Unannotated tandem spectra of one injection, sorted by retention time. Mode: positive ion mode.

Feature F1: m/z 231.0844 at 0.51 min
mz: [105.9358, 127.0366, 129.0994, 141.0570, 144.0668, 149.0598, 168.0298, 193.0638, 197.0608, 203.0664, 208.0510, 215.0944, 221.0345, 231.0832]
intensity: [0.05, 0.11, 0.06, 0.08, 0.05, 0.07, 0.06, 0.06, 0.07, 0.06, 0.08, 0.09, 0.10, 1.00]

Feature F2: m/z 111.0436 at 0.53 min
mz: [81.0347, 111.0449]
intensity: [0.07, 1.00]

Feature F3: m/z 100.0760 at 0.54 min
mz: [83.0502, 100.0749]
intensity: [0.04, 1.00]

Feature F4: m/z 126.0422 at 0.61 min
mz: [81.0315, 81.0689, 83.0524, 84.9589, 85.0266, 85.0640, 95.0143, 97.0642, 99.0807, 102.9673, 109.0229, 109.0617, 111.0438, 113.0245]
intensity: [0.21, 1.00, 0.40, 0.70, 0.27, 0.34, 0.15, 0.23, 0.70, 0.18, 0.15, 0.44, 0.13, 0.13]

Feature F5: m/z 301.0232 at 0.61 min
mz: [107.0590, 159.0786, 173.0494, 181.0549, 185.0822, 186.0912, 203.0607, 219.0437, 221.0584, 222.0605, 223.0565, 223.1117, 267.1580, 301.0218]
intensity: [0.07, 0.10, 0.09, 0.11, 0.19, 0.48, 0.07, 0.11, 1.00, 0.11, 0.31, 0.07, 0.12, 0.10]

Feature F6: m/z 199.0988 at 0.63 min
mz: [87.0538, 111.0783, 113.0590, 121.0652, 127.0755, 137.0266, 139.0745, 140.0463, 142.0795, 146.0266, 155.0692, 170.0672, 180.0663, 199.0965]
intensity: [0.09, 0.11, 0.09, 0.09, 0.09, 0.13, 0.19, 0.12, 0.12, 0.09, 0.18, 0.10, 0.11, 1.00]

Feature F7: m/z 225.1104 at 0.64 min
mz: [99.0431, 124.0398, 125.0610, 126.0438, 152.1038, 153.0798, 166.0546, 177.0622, 178.0837, 204.0552, 206.0806, 207.1017, 209.0656, 225.1102]
intensity: [0.09, 0.08, 0.08, 0.09, 0.09, 0.09, 0.09, 0.09, 0.13, 0.10, 0.12, 0.09, 0.09, 1.00]

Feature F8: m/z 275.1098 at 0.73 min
mz: [96.0417, 111.0432, 132.0440, 145.0703, 148.0279, 149.0121, 158.1254, 173.0794, 188.0850, 215.0473, 254.0523, 258.1138, 259.1230, 275.1097]
intensity: [0.10, 0.06, 0.11, 0.11, 0.09, 0.08, 0.07, 0.09, 0.10, 0.10, 0.06, 0.06, 0.07, 1.00]

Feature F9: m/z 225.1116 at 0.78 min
mz: [99.0419, 108.0974, 109.0621, 120.0443, 149.0954, 163.0405, 169.0598, 175.0327, 180.0354, 180.0701, 181.1481, 190.0083, 206.0789, 225.1093]
intensity: [0.05, 0.05, 0.08, 0.10, 0.05, 0.07, 0.07, 0.08, 0.06, 0.06, 0.05, 0.09, 0.18, 1.00]

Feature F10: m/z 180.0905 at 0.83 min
mz: [84.9586, 109.0384, 111.0430, 118.0456, 120.0385, 127.0519, 136.0740, 143.0569, 144.0516, 147.0511, 150.0318, 162.0795, 171.0842, 180.0926]
intensity: [0.06, 0.09, 0.06, 0.09, 0.06, 0.08, 0.06, 0.07, 0.09, 0.06, 0.06, 0.07, 0.85, 1.00]

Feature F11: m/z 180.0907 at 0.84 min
mz: [109.0394, 118.0441, 119.0485, 125.0930, 126.0952, 141.0488, 147.0457, 151.0681, 151.1776, 153.0530, 162.0711, 171.0844, 175.0267, 180.0906]
intensity: [0.18, 0.06, 0.05, 0.06, 0.07, 0.05, 0.06, 0.05, 0.06, 0.05, 0.07, 0.82, 0.05, 1.00]

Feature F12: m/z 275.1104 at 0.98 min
mz: [87.0511, 132.1041, 146.0648, 160.0399, 175.0344, 175.1209, 192.0439, 195.0248, 196.1266, 211.1213, 241.1078, 255.1095, 264.0883, 275.1117]
intensity: [0.07, 0.10, 0.07, 0.14, 0.07, 0.10, 0.07, 0.08, 0.09, 0.09, 0.07, 0.09, 0.08, 1.00]

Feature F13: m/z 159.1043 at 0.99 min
mz: [79.0550, 81.0691, 82.0748, 95.0863, 97.0630, 98.0705, 99.0815, 114.0986, 117.0941, 123.0818, 141.0917, 143.0711, 145.0514, 148.0559]
intensity: [0.04, 0.12, 0.04, 0.09, 0.36, 0.04, 0.06, 0.05, 0.08, 0.08, 1.00, 0.05, 0.09, 0.04]

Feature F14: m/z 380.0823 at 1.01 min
mz: [97.0294, 140.0491, 155.0665, 181.0489, 181.0815, 183.1000, 199.0605, 200.0627, 221.0804, 223.0954, 225.1126, 264.0572, 301.1054, 365.1241]
intensity: [0.15, 0.14, 0.20, 0.31, 0.37, 0.31, 1.00, 0.21, 0.23, 0.19, 0.31, 0.14, 0.15, 0.20]

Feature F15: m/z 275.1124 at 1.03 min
mz: [83.0491, 114.0915, 139.0388, 154.9359, 155.0303, 156.0697, 165.0957, 179.0840, 195.0798, 202.1299, 221.0635, 231.1070, 247.0547, 275.1095]
intensity: [0.05, 0.07, 0.07, 0.05, 0.05, 0.06, 0.06, 0.05, 0.05, 0.05, 0.08, 0.06, 0.05, 1.00]

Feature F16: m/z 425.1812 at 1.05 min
mz: [183.1133, 223.0879, 225.1098, 238.9637, 251.0834, 265.0773, 267.1536, 269.1014, 275.0932, 291.0850, 355.0663, 374.0943, 390.1232, 425.1765]
intensity: [0.08, 0.12, 0.27, 0.08, 0.08, 0.13, 0.23, 0.09, 0.11, 0.08, 0.09, 0.10, 0.10, 1.00]

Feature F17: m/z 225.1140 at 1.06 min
mz: [81.0696, 88.0348, 95.0440, 98.9766, 109.0998, 145.0977, 152.0712, 167.0600, 169.1191, 170.0723, 181.0475, 182.0333, 201.0317, 209.0792]
intensity: [0.85, 0.63, 0.67, 0.67, 0.67, 1.00, 0.60, 0.65, 0.75, 0.70, 0.73, 0.80, 0.70, 0.60]

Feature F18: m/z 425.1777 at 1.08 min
mz: [123.0433, 139.0362, 147.0446, 167.0322, 181.0837, 225.1119, 227.1286, 255.1153, 265.0726, 265.1463, 266.1017, 268.1536, 269.1395, 425.1767]
intensity: [0.16, 0.09, 0.07, 0.08, 0.21, 0.33, 0.12, 0.08, 0.12, 0.11, 0.07, 0.08, 0.07, 1.00]

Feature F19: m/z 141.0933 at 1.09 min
mz: [79.0478, 84.0599, 95.0842, 97.0644, 108.0310, 109.0446, 112.0394, 113.0170, 113.0968, 118.0474, 122.0459, 123.0757, 125.0245, 141.0916]
intensity: [0.12, 0.06, 0.11, 1.00, 0.06, 0.07, 0.06, 0.06, 0.26, 0.24, 0.07, 0.16, 0.08, 0.99]

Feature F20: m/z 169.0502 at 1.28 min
mz: [84.9604, 94.0728, 109.0271, 109.0646, 110.0638, 118.9987, 124.0423, 126.0311, 135.0839, 141.0507, 150.1114, 153.0863, 169.0514]
intensity: [0.08, 0.08, 0.15, 0.07, 0.15, 0.08, 0.06, 0.14, 0.07, 0.17, 0.10, 0.08, 1.00]

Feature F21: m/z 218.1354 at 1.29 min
mz: [84.9629, 99.0401, 111.0451, 137.0522, 141.0873, 159.0390, 164.0583, 165.0947, 172.1277, 183.1019, 184.1055, 195.0359, 202.0902, 203.1119]
intensity: [0.06, 0.11, 0.07, 0.07, 0.07, 0.07, 0.06, 0.23, 0.07, 1.00, 0.10, 0.06, 0.06, 0.08]

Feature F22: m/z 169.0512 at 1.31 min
mz: [97.0292, 109.0270, 109.0665, 125.0307, 125.0552, 125.0974, 126.0307, 128.9836, 141.0239, 141.0534, 151.0686, 154.0283, 160.0573, 169.0499]
intensity: [0.07, 0.16, 0.09, 0.07, 0.06, 0.12, 0.07, 0.07, 0.06, 0.37, 0.06, 0.07, 0.24, 1.00]

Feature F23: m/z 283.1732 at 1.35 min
mz: [89.0636, 167.0692, 177.1186, 195.1291, 243.0123, 247.1003, 249.0706, 251.1578, 257.0794, 259.0702, 264.0674, 265.1387, 265.2426, 281.1308]
intensity: [1.00, 0.79, 0.43, 0.36, 0.38, 0.38, 0.41, 0.39, 0.69, 0.39, 0.52, 0.48, 0.51, 0.39]

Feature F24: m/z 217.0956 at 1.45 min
mz: [113.0600, 127.0739, 141.0543, 142.9788, 144.0795, 145.0854, 151.0379, 155.0994, 165.0886, 170.1585, 173.0637, 183.1000, 194.0590, 201.0923]
intensity: [0.08, 0.10, 0.08, 0.08, 0.21, 0.10, 0.10, 0.11, 0.13, 0.18, 0.09, 1.00, 0.09, 0.11]

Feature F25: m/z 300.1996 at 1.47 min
mz: [89.0596, 133.0884, 137.0583, 159.0540, 177.1095, 179.0336, 183.1083, 221.1371, 233.0303, 254.1343, 256.0580, 282.0924, 283.1757, 284.1741]
intensity: [0.26, 0.20, 0.11, 0.08, 0.15, 0.08, 0.08, 0.07, 0.09, 0.07, 0.07, 0.07, 1.00, 0.12]

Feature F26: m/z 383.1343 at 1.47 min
mz: [93.0721, 130.0888, 171.0848, 177.0547, 183.0953, 213.0772, 220.0714, 223.0934, 225.1139, 239.1256, 245.0174, 265.1450, 346.1603, 383.1299]
intensity: [0.11, 0.09, 0.08, 0.10, 0.28, 0.16, 0.10, 0.33, 0.19, 0.09, 0.09, 0.09, 0.08, 1.00]

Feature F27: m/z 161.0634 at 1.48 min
mz: [102.9689, 107.9457, 127.0400, 133.0322, 135.0518, 138.0437, 139.0475, 147.0479, 152.0609, 161.0655]
intensity: [0.06, 0.05, 0.08, 0.08, 0.12, 0.57, 0.10, 0.25, 0.06, 1.00]

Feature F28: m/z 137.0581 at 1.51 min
mz: [91.0479, 95.0452, 122.0434, 137.0588]
intensity: [0.13, 0.07, 0.10, 1.00]

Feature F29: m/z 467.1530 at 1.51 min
mz: [104.0407, 205.1340, 223.0979, 225.1057, 245.0895, 265.0993, 265.1447, 267.1214, 267.1576, 269.1410, 281.1360, 305.0823, 421.0973, 467.1540]
intensity: [0.13, 0.11, 0.13, 0.14, 0.10, 0.15, 0.19, 0.32, 0.13, 0.10, 0.10, 0.18, 0.11, 1.00]

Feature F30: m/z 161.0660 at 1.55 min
mz: [95.0846, 99.0455, 100.9888, 104.0316, 120.0809, 126.0401, 132.0822, 135.0473, 138.0430, 145.0174, 146.9700, 147.0498, 155.0249, 161.0639]
intensity: [0.07, 0.06, 0.08, 0.06, 0.06, 0.15, 0.06, 0.08, 0.21, 0.09, 0.08, 0.20, 0.06, 1.00]
